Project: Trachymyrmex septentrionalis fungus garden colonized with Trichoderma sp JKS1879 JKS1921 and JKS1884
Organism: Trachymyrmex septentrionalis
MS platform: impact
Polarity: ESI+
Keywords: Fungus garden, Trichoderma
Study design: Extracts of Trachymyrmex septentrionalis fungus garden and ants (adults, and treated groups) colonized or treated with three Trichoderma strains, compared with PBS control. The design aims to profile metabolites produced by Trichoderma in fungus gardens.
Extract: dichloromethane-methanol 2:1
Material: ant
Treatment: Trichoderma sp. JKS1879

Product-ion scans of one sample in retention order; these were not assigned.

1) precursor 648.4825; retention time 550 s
(188.109, 86);(190.124, 567);(217.122, 114);(226.122, 116);(240.141, 86);(245.118, 241);(258.150, 113);(276.160, 164);(286.144, 999);(287.147, 210);(304.155, 427);(305.158, 144);(322.163, 238);(323.166, 106);(332.227, 115);(350.161, 172);(378.224, 574);(379.230, 121);(406.220, 287);(462.285, 122);(490.350, 128);(648.478, 146)

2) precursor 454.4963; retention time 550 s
(187.035, 52);(200.240, 27);(282.314, 63);(300.324, 999);(301.328, 158);(302.331, 25);(452.519, 407)

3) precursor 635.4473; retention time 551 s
(267.267, 31);(291.122, 37);(295.308, 27);(323.343, 26);(326.375, 61);(327.385, 28);(354.376, 27);(354.408, 39);(366.365, 45);(403.244, 37);(409.182, 200);(466.249, 39);(521.306, 465);(522.310, 164);(523.325, 232);(524.324, 80);(525.332, 42);(577.395, 29);(632.715, 54);(633.433, 910);(633.692, 49);(635.448, 999)

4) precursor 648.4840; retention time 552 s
(188.110, 213);(190.124, 675);(191.128, 155);(217.121, 103);(226.121, 134);(245.114, 307);(276.159, 261);(286.143, 999);(287.143, 94);(304.154, 571);(305.161, 115);(322.162, 535);(350.155, 373);(378.224, 377);(379.234, 128);(434.295, 194);(462.284, 204);(490.351, 117);(519.362, 173);(535.322, 100);(646.717, 103);(648.476, 142)

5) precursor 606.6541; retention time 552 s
(97.112, 10);(177.126, 13);(267.270, 45);(284.329, 38);(296.329, 56);(298.347, 18);(300.322, 25);(323.300, 13);(323.330, 51);(326.371, 16);(338.381, 15);(340.363, 16);(340.394, 25);(341.406, 13);(352.391, 58);(353.393, 12);(354.361, 10);(590.658, 45);(591.659, 15);(604.630, 22);(604.669, 26);(606.654, 999)

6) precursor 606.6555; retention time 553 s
(114.884, 9);(177.126, 10);(267.268, 77);(268.273, 10);(284.330, 14);(285.330, 10);(296.334, 35);(299.313, 11);(323.329, 67);(324.332, 16);(326.384, 14);(334.202, 12);(338.376, 14);(340.350, 11);(340.395, 22);(352.394, 40);(354.413, 9);(356.390, 17);(590.648, 30);(591.654, 12);(604.641, 29);(606.654, 999)

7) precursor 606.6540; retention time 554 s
(97.104, 11);(191.068, 9);(267.268, 75);(270.318, 13);(282.316, 12);(284.327, 25);(296.333, 57);(297.331, 10);(323.329, 61);(324.332, 21);(325.334, 10);(326.380, 11);(338.380, 15);(340.391, 28);(352.390, 68);(353.398, 17);(356.342, 9);(356.390, 14);(590.657, 36);(591.654, 15);(604.658, 30);(606.654, 999)

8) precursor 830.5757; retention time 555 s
(242.145, 32);(260.167, 47);(270.152, 50);(288.153, 54);(289.160, 47);(295.117, 59);(306.171, 94);(316.156, 62);(332.144, 33);(334.163, 141);(335.170, 35);(350.164, 45);(352.176, 95);(353.179, 39);(658.418, 59);(718.454, 39);(768.544, 37);(770.553, 177);(771.564, 51);(774.503, 34);(828.569, 89);(830.577, 999)

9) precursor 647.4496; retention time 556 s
(139.077, 131);(185.079, 147);(193.051, 68);(195.065, 180);(196.076, 60);(211.063, 96);(212.060, 62);(213.076, 999);(214.080, 138);(227.102, 82);(229.071, 89);(245.122, 70);(276.160, 107);(286.146, 129);(304.160, 97);(425.212, 61);(477.321, 97);(535.320, 262);(537.337, 653);(538.346, 181);(589.439, 135);(647.446, 956)

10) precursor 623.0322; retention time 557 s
(125.995, 40);(287.950, 48);(289.943, 66);(309.954, 41);(329.953, 42);(331.954, 107);(351.959, 62);(393.972, 231);(395.965, 56);(413.977, 117);(415.975, 114);(416.965, 40);(455.983, 167);(457.981, 62);(475.995, 216);(477.990, 368);(478.988, 56);(540.006, 961);(541.010, 93);(558.015, 251);(620.705, 542);(623.032, 999)

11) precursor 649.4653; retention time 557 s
(183.066, 23);(195.070, 47);(211.063, 44);(213.078, 241);(214.078, 33);(229.069, 42);(240.138, 29);(286.142, 29);(294.135, 35);(304.153, 39);(365.195, 26);(406.217, 30);(425.217, 60);(535.326, 129);(536.329, 38);(537.344, 199);(538.342, 82);(589.445, 54);(590.454, 25);(646.723, 25);(647.453, 332);(649.465, 999)

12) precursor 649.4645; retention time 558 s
(149.061, 31);(167.072, 34);(177.058, 26);(185.081, 38);(193.051, 28);(195.067, 61);(213.077, 485);(214.079, 72);(231.089, 26);(305.172, 26);(365.190, 56);(423.198, 53);(477.319, 75);(478.321, 34);(535.322, 131);(536.330, 30);(537.338, 214);(538.338, 51);(589.446, 147);(590.441, 44);(647.449, 309);(649.464, 999)

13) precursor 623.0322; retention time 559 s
(269.934, 47);(289.943, 49);(291.938, 47);(300.288, 53);(331.954, 147);(333.946, 66);(351.961, 90);(353.955, 46);(373.963, 48);(393.970, 263);(413.977, 173);(415.971, 138);(455.987, 199);(457.986, 54);(475.993, 289);(477.988, 415);(540.006, 999);(541.005, 138);(558.016, 345);(559.024, 46);(620.707, 627);(623.034, 998)

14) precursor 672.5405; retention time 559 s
(109.110, 57);(149.061, 81);(165.055, 50);(167.074, 56);(169.200, 56);(177.060, 69);(184.074, 510);(185.081, 164);(193.051, 310);(195.066, 274);(211.060, 450);(213.077, 999);(214.082, 215);(229.065, 47);(231.048, 51);(231.087, 208);(253.077, 52);(309.133, 69);(343.207, 81);(423.326, 47);(509.284, 51);(670.482, 80)

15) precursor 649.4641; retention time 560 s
(167.072, 57);(177.056, 42);(185.081, 42);(195.067, 85);(211.058, 97);(213.076, 762);(214.080, 80);(231.090, 41);(305.167, 71);(365.193, 72);(423.199, 142);(475.298, 47);(477.314, 189);(478.323, 46);(535.322, 210);(536.324, 83);(537.338, 165);(538.342, 50);(589.442, 274);(590.452, 77);(647.447, 731);(649.463, 999)

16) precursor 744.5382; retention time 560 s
(216.141, 25);(234.149, 28);(244.135, 42);(262.146, 36);(272.132, 29);(280.154, 26);(290.136, 44);(305.172, 39);(306.138, 22);(308.148, 191);(309.151, 47);(460.261, 32);(572.391, 113);(573.388, 35);(630.397, 41);(632.411, 98);(633.411, 24);(684.518, 187);(685.524, 83);(686.524, 36);(742.523, 120);(744.540, 999)

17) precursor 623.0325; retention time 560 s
(211.061, 57);(287.948, 58);(289.942, 67);(300.289, 46);(311.946, 40);(329.956, 46);(331.954, 132);(351.960, 81);(353.957, 46);(393.971, 208);(413.973, 151);(415.970, 135);(455.986, 236);(457.983, 66);(475.992, 195);(477.989, 407);(478.986, 56);(540.006, 999);(541.008, 127);(558.016, 357);(620.708, 567);(623.033, 952)

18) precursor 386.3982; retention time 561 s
(282.315, 852);(283.319, 128);(284.332, 999);(285.333, 164);(286.338, 23);(296.330, 31);(300.325, 944);(301.328, 174);(302.331, 20);(338.377, 72);(368.388, 290);(369.388, 77);(386.398, 32)

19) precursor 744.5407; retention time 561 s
(208.205, 27);(234.154, 27);(244.135, 48);(251.092, 103);(262.148, 47);(280.157, 48);(290.141, 31);(308.147, 172);(309.150, 51);(326.161, 29);(363.171, 33);(420.234, 24);(460.269, 30);(461.268, 28);(572.386, 80);(573.389, 33);(632.415, 102);(633.417, 24);(684.518, 200);(685.523, 48);(742.522, 84);(744.541, 999)

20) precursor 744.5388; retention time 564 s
(216.103, 24);(216.140, 42);(244.141, 19);(251.091, 79);(262.145, 19);(280.154, 32);(308.148, 133);(309.158, 20);(317.228, 26);(460.267, 37);(570.378, 19);(572.394, 56);(630.396, 24);(632.418, 93);(633.421, 34);(682.503, 23);(684.514, 140);(685.514, 67);(686.524, 19);(741.492, 27);(742.523, 100);(744.537, 999)

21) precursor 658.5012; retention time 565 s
(206.194, 17);(225.077, 9);(302.105, 8);(320.115, 25);(416.243, 12);(432.235, 71);(433.239, 25);(434.246, 96);(435.253, 22);(500.365, 11);(500.477, 9);(544.309, 9);(544.358, 244);(545.362, 76);(546.374, 283);(547.381, 77);(548.380, 15);(549.337, 13);(656.487, 397);(658.500, 999)

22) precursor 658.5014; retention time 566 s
(206.192, 22);(225.078, 14);(227.085, 8);(277.144, 6);(304.116, 13);(320.110, 9);(322.129, 12);(416.237, 17);(417.244, 6);(432.235, 17);(434.249, 85);(435.250, 18);(544.360, 67);(545.359, 25);(546.375, 250);(547.379, 89);(548.377, 15);(656.483, 127);(658.502, 999)

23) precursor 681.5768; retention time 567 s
(163.114, 99);(190.123, 121);(192.138, 254);(218.123, 77);(236.133, 96);(252.267, 85);(264.123, 999);(264.266, 259);(265.252, 97);(266.128, 71);(282.135, 466);(282.276, 556);(283.140, 101);(283.276, 74);(300.285, 228);(301.302, 76);(356.389, 65);(384.389, 87);(666.640, 115);(678.708, 108);(679.440, 87);(679.730, 112)

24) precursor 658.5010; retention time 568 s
(206.192, 21);(207.209, 7);(209.083, 7);(225.079, 11);(304.119, 8);(322.122, 15);(414.226, 6);(416.241, 24);(417.249, 11);(432.230, 8);(433.236, 7);(434.251, 128);(435.256, 27);(544.361, 21);(545.361, 7);(546.376, 288);(547.378, 115);(548.378, 17);(549.347, 7);(601.437, 7);(656.484, 36);(658.503, 999)

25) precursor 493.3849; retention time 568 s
(145.109, 57);(165.091, 58);(170.194, 61);(226.219, 100);(242.286, 58);(268.280, 62);(269.136, 283);(282.315, 143);(296.331, 79);(300.330, 136);(312.319, 56);(336.800, 87);(342.380, 88);(354.818, 123);(356.390, 100);(381.205, 79);(381.261, 792);(382.252, 129);(408.411, 59);(426.802, 75);(491.541, 72);(493.383, 999)

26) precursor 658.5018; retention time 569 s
(116.110, 14);(179.079, 14);(206.191, 34);(209.083, 15);(225.078, 43);(239.091, 15);(322.125, 19);(370.235, 25);(432.230, 35);(433.236, 22);(434.251, 139);(435.252, 40);(489.315, 14);(500.481, 15);(544.361, 70);(545.362, 43);(546.374, 299);(547.380, 100);(548.397, 24);(549.322, 15);(656.485, 115);(658.501, 999)

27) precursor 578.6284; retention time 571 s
(189.168, 312);(207.175, 266);(235.174, 249);(239.244, 424);(253.180, 287);(267.269, 337);(268.299, 312);(270.316, 569);(271.191, 238);(282.319, 247);(295.299, 451);(296.332, 702);(300.327, 548);(324.361, 849);(325.267, 320);(326.372, 525);(340.394, 346);(352.396, 411);(517.425, 274);(562.636, 306);(575.407, 280);(576.643, 999)

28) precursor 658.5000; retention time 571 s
(97.068, 42);(185.051, 43);(206.193, 224);(214.106, 39);(225.077, 61);(241.072, 44);(243.031, 45);(292.189, 53);(322.129, 90);(370.225, 42);(419.380, 41);(432.242, 77);(434.252, 175);(544.357, 199);(545.367, 156);(546.375, 242);(547.385, 81);(549.352, 84);(614.526, 57);(655.571, 45);(656.484, 657);(658.498, 999)

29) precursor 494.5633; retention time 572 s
(168.143, 23);(185.210, 24);(240.276, 36);(241.280, 24);(242.290, 45);(256.297, 26);(265.183, 24);(268.301, 46);(282.321, 22);(285.821, 22);(296.332, 48);(300.322, 35);(318.791, 56);(338.388, 47);(356.394, 54);(380.375, 33);(381.259, 39);(406.395, 24);(408.416, 28);(449.379, 23);(478.498, 24);(494.564, 999)

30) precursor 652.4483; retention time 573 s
(327.073, 34);(383.140, 87);(439.203, 363);(440.204, 174);(441.214, 23);(495.265, 999);(496.268, 310);(497.271, 52);(551.327, 636);(552.328, 173);(592.676, 24);(607.391, 237);(608.398, 103);(649.732, 28);(650.685, 22);(650.762, 20)

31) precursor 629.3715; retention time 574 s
(98.113, 22);(123.123, 18);(211.101, 24);(229.166, 17);(284.276, 37);(326.379, 16);(363.171, 17);(388.314, 17);(417.273, 21);(429.339, 22);(441.214, 20);(497.275, 22);(529.411, 18);(532.488, 17);(558.483, 19);(575.478, 20);(581.403, 17);(581.501, 18);(591.659, 23);(627.627, 26);(627.687, 17);(629.372, 999)

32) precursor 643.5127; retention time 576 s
(133.090, 31);(151.157, 32);(156.034, 31);(177.092, 999);(177.124, 33);(178.092, 155);(179.104, 38);(193.121, 485);(235.162, 47);(259.092, 33);(265.167, 35);(337.134, 41);(337.229, 396);(338.237, 143);(351.246, 51);(354.285, 39);(497.378, 135);(564.630, 32);(587.449, 32);(640.620, 32);(641.458, 36);(641.550, 39)

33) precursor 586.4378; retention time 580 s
(282.159, 33);(306.126, 39);(324.207, 24);(362.188, 167);(363.192, 39);(418.249, 442);(419.254, 137);(474.312, 999);(475.315, 311);(476.320, 38);(530.375, 305);(531.379, 94);(586.439, 63)

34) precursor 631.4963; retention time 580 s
(324.209, 22);(362.186, 42);(418.249, 195);(419.250, 54);(474.311, 999);(475.314, 302);(476.318, 33);(530.374, 729);(531.376, 234);(532.380, 49);(586.433, 396);(587.439, 143);(588.453, 29)

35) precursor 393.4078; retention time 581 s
(101.067, 51);(109.103, 27);(124.087, 32);(127.151, 33);(149.024, 77);(165.093, 40);(210.221, 38);(296.339, 74);(310.345, 999);(336.369, 56);(340.354, 65);(352.350, 29);(354.374, 156)

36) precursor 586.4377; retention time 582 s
(226.097, 22);(282.159, 30);(286.150, 24);(306.126, 43);(307.137, 29);(324.201, 29);(342.217, 34);(362.193, 79);(363.188, 33);(405.140, 23);(418.249, 508);(419.249, 103);(427.243, 26);(428.254, 28);(474.312, 999);(475.316, 266);(476.314, 65);(530.375, 269);(531.373, 103);(532.382, 36);(584.606, 27);(586.437, 75)

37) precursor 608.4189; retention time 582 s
(267.267, 76);(282.310, 38);(284.328, 48);(296.332, 70);(298.307, 25);(310.308, 25);(323.334, 65);(340.387, 23);(352.393, 58);(353.392, 31);(356.385, 35);(590.621, 27);(590.650, 38);(606.653, 999);(608.417, 577)

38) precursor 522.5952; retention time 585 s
(100.120, 7);(206.195, 7);(239.236, 16);(240.267, 10);(254.290, 9);(267.263, 19);(268.299, 66);(269.302, 7);(270.315, 41);(272.292, 14);(282.312, 33);(283.319, 8);(284.293, 22);(284.338, 16);(296.331, 51);(310.342, 8);(328.358, 13);(329.361, 9);(475.400, 7);(506.572, 14);(520.582, 44);(522.595, 999)

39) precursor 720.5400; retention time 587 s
(150.062, 39);(234.150, 106);(260.125, 66);(262.146, 45);(278.137, 188);(324.142, 233);(384.165, 53);(390.262, 46);(392.277, 93);(436.266, 199);(452.297, 55);(454.281, 80);(496.287, 441);(497.287, 212);(511.258, 46);(548.394, 108);(567.318, 62);(608.415, 559);(609.418, 195);(610.409, 55);(623.388, 47);(720.542, 999)

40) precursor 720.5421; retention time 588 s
(234.150, 102);(260.129, 131);(262.152, 127);(278.140, 343);(306.132, 121);(324.143, 344);(325.145, 137);(372.255, 139);(384.165, 135);(390.261, 178);(392.294, 92);(436.274, 216);(452.298, 127);(454.277, 107);(496.288, 447);(497.296, 118);(548.389, 144);(564.421, 99);(608.416, 743);(609.433, 186);(623.382, 105);(720.545, 999)

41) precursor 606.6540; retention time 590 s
(95.054, 14);(97.105, 15);(109.107, 22);(151.152, 19);(267.267, 89);(268.276, 16);(284.331, 24);(296.332, 65);(300.327, 22);(323.332, 53);(324.337, 14);(326.378, 24);(328.361, 20);(340.389, 34);(352.394, 129);(356.386, 32);(588.672, 13);(590.641, 44);(603.472, 23);(604.634, 35);(604.672, 26);(606.654, 999)

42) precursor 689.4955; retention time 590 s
(242.084, 13);(253.109, 13);(261.226, 18);(353.091, 11);(405.214, 11);(447.238, 19);(465.244, 80);(466.253, 41);(497.274, 17);(498.284, 30);(515.452, 11);(521.325, 17);(532.245, 12);(577.311, 15);(577.371, 251);(578.375, 126);(579.393, 40);(602.506, 11);(630.387, 36);(686.440, 85);(687.436, 35);(689.494, 999)

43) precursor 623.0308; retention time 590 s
(270.984, 39);(282.284, 59);(289.942, 73);(291.939, 41);(309.953, 39);(329.955, 36);(331.957, 84);(351.955, 72);(373.962, 52);(393.969, 120);(395.965, 56);(413.980, 100);(415.973, 90);(455.985, 126);(457.979, 61);(475.991, 174);(477.989, 253);(540.003, 700);(541.012, 74);(558.015, 276);(620.706, 999);(623.031, 574)

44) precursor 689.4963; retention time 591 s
(197.086, 19);(240.063, 29);(241.073, 46);(249.114, 16);(278.146, 15);(337.134, 15);(353.121, 23);(421.247, 17);(447.236, 18);(449.252, 23);(465.249, 117);(466.240, 49);(467.255, 28);(577.372, 320);(578.371, 158);(579.389, 126);(630.397, 30);(685.428, 30);(686.382, 21);(686.439, 115);(687.451, 52);(689.495, 999)

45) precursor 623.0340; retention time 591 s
(282.281, 52);(289.943, 60);(300.290, 85);(311.947, 54);(329.958, 55);(331.951, 63);(351.959, 77);(393.970, 152);(413.976, 162);(415.965, 95);(455.983, 164);(457.985, 70);(475.991, 159);(477.988, 260);(478.984, 57);(540.006, 695);(541.012, 105);(558.018, 212);(604.637, 50);(620.618, 48);(620.706, 999);(623.029, 815)

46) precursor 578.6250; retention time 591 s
(239.237, 64);(240.274, 22);(267.265, 44);(268.298, 123);(270.318, 39);(282.317, 59);(284.336, 48);(295.295, 35);(296.334, 49);(298.337, 23);(300.325, 98);(301.331, 49);(323.336, 30);(324.369, 86);(326.377, 65);(341.405, 27);(352.387, 23);(353.392, 32);(562.570, 33);(562.630, 38);(576.643, 133);(578.625, 999)

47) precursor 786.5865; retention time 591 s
(124.091, 40);(125.079, 17);(184.075, 177);(185.081, 17);(376.175, 21);(460.298, 23);(489.347, 18);(495.258, 26);(506.329, 18);(551.323, 19);(562.342, 26);(607.396, 19);(618.408, 21);(672.455, 32);(674.451, 102);(675.464, 51);(678.348, 21);(678.460, 20);(783.572, 18);(783.639, 23);(784.573, 112);(786.585, 999)

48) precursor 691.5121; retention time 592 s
(151.085, 8);(177.171, 6);(241.072, 8);(242.069, 7);(335.115, 6);(389.189, 7);(449.250, 18);(449.287, 6);(465.248, 21);(466.246, 8);(467.258, 67);(468.275, 18);(521.313, 9);(577.370, 87);(578.374, 27);(579.387, 189);(580.385, 73);(581.397, 11);(582.396, 7);(688.735, 6);(689.498, 279);(691.511, 999)

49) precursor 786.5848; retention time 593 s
(163.126, 18);(184.074, 279);(279.082, 33);(336.228, 24);(337.146, 23);(490.368, 19);(495.268, 26);(506.311, 22);(511.366, 51);(562.332, 68);(563.339, 36);(567.418, 24);(568.425, 53);(600.450, 19);(607.397, 26);(672.444, 59);(674.460, 105);(675.454, 69);(783.589, 18);(784.486, 19);(784.575, 110);(786.587, 999)

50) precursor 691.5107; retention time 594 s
(197.081, 12);(305.180, 12);(352.357, 11);(353.120, 10);(356.140, 11);(409.183, 10);(449.244, 17);(465.241, 98);(466.247, 16);(467.259, 52);(468.266, 12);(505.315, 11);(534.375, 12);(577.370, 136);(578.371, 55);(579.311, 11);(579.386, 257);(580.389, 68);(635.450, 14);(688.418, 15);(689.495, 377);(691.514, 999)

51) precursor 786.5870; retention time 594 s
(120.977, 19);(124.092, 40);(177.163, 23);(184.075, 230);(237.090, 20);(305.190, 23);(373.207, 20);(397.152, 21);(417.236, 21);(511.359, 83);(551.326, 23);(562.328, 28);(568.426, 61);(569.431, 20);(646.483, 20);(672.453, 50);(674.458, 115);(675.473, 47);(676.475, 20);(783.578, 23);(784.573, 154);(786.585, 999)

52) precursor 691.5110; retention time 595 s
(121.108, 13);(141.096, 12);(353.113, 11);(355.139, 14);(382.402, 13);(393.191, 11);(403.245, 15);(447.235, 11);(450.257, 13);(465.172, 12);(465.246, 71);(467.259, 40);(479.242, 12);(577.370, 166);(578.374, 118);(579.387, 152);(580.395, 62);(582.389, 12);(633.451, 13);(671.590, 11);(689.496, 531);(691.511, 999)

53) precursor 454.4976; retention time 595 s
(200.238, 21);(282.316, 77);(283.314, 26);(284.330, 33);(300.325, 999);(301.330, 162);(338.374, 53);(340.393, 21);(356.385, 34);(452.464, 49);(452.517, 697)

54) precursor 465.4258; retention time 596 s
(100.060, 13);(138.095, 15);(158.141, 12);(191.075, 14);(212.242, 20);(220.153, 14);(267.272, 27);(287.233, 13);(296.299, 14);(297.241, 16);(314.340, 23);(318.954, 12);(330.220, 14);(338.376, 49);(339.384, 14);(356.395, 19);(397.193, 14);(399.336, 14);(407.366, 18);(463.301, 19);(463.421, 13);(465.425, 999)

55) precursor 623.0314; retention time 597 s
(289.946, 35);(290.933, 35);(291.942, 54);(292.924, 35);(300.291, 38);(311.956, 34);(331.954, 128);(351.956, 85);(371.970, 35);(393.965, 97);(413.978, 103);(415.966, 100);(455.986, 131);(475.998, 128);(477.991, 289);(540.007, 508);(541.013, 111);(558.018, 184);(564.639, 34);(604.641, 38);(620.706, 999);(623.032, 619)

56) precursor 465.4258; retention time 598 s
(97.064, 7);(109.103, 10);(151.115, 7);(169.014, 7);(170.188, 7);(177.169, 9);(178.136, 8);(184.207, 9);(239.238, 7);(267.267, 7);(274.144, 8);(282.315, 20);(284.310, 10);(297.241, 10);(338.372, 10);(340.395, 14);(355.421, 7);(356.387, 26);(377.250, 7);(422.494, 10);(463.301, 18);(465.425, 999)

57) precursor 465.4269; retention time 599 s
(98.987, 13);(126.103, 10);(193.080, 13);(199.025, 10);(212.238, 17);(214.251, 9);(233.118, 10);(240.279, 13);(256.304, 13);(284.315, 13);(297.240, 19);(298.244, 11);(300.326, 12);(310.352, 8);(338.380, 34);(339.380, 8);(340.395, 23);(356.386, 11);(405.286, 9);(422.432, 9);(462.430, 8);(465.426, 999)

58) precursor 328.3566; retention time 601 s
(114.131, 76);(127.082, 61);(142.161, 46);(143.151, 47);(156.176, 99);(170.186, 69);(180.051, 48);(183.067, 41);(198.225, 144);(201.247, 46);(216.234, 67);(240.269, 58);(254.285, 61);(256.882, 53);(269.306, 44);(275.918, 50);(282.313, 999);(283.320, 229);(284.332, 41);(326.372, 246);(328.361, 145)

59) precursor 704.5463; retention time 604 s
(190.123, 384);(226.123, 107);(245.117, 187);(263.129, 108);(276.162, 197);(286.144, 748);(287.146, 249);(304.155, 704);(305.152, 109);(322.164, 999);(323.171, 191);(332.149, 112);(350.159, 546);(351.165, 155);(434.289, 504);(435.290, 113);(462.283, 295);(463.288, 146);(493.251, 92);(546.420, 94);(591.378, 96);(605.381, 132)

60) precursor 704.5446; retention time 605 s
(190.124, 500);(226.123, 102);(245.119, 278);(246.121, 93);(263.128, 141);(276.160, 198);(286.144, 904);(287.149, 189);(304.157, 860);(305.159, 165);(322.165, 999);(323.170, 204);(350.160, 727);(351.163, 147);(434.288, 477);(435.294, 173);(462.283, 461);(463.291, 133);(546.413, 110);(591.389, 133);(592.415, 99);(704.543, 235)

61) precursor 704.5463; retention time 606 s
(188.107, 73);(190.125, 406);(217.126, 69);(245.118, 240);(246.121, 57);(263.124, 70);(276.161, 216);(281.141, 77);(286.142, 694);(287.145, 112);(304.153, 854);(305.158, 135);(322.164, 999);(323.168, 188);(350.159, 802);(351.164, 196);(416.274, 56);(434.288, 422);(435.286, 91);(462.284, 417);(463.286, 120);(480.289, 78)

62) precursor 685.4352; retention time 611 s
(685.434, 999)

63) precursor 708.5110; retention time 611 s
(383.140, 26);(439.203, 177);(440.206, 46);(495.265, 904);(496.269, 276);(497.272, 47);(551.327, 999);(552.331, 362);(553.333, 74);(607.391, 866);(608.393, 336);(609.397, 79);(663.454, 523);(664.456, 250);(665.462, 61)
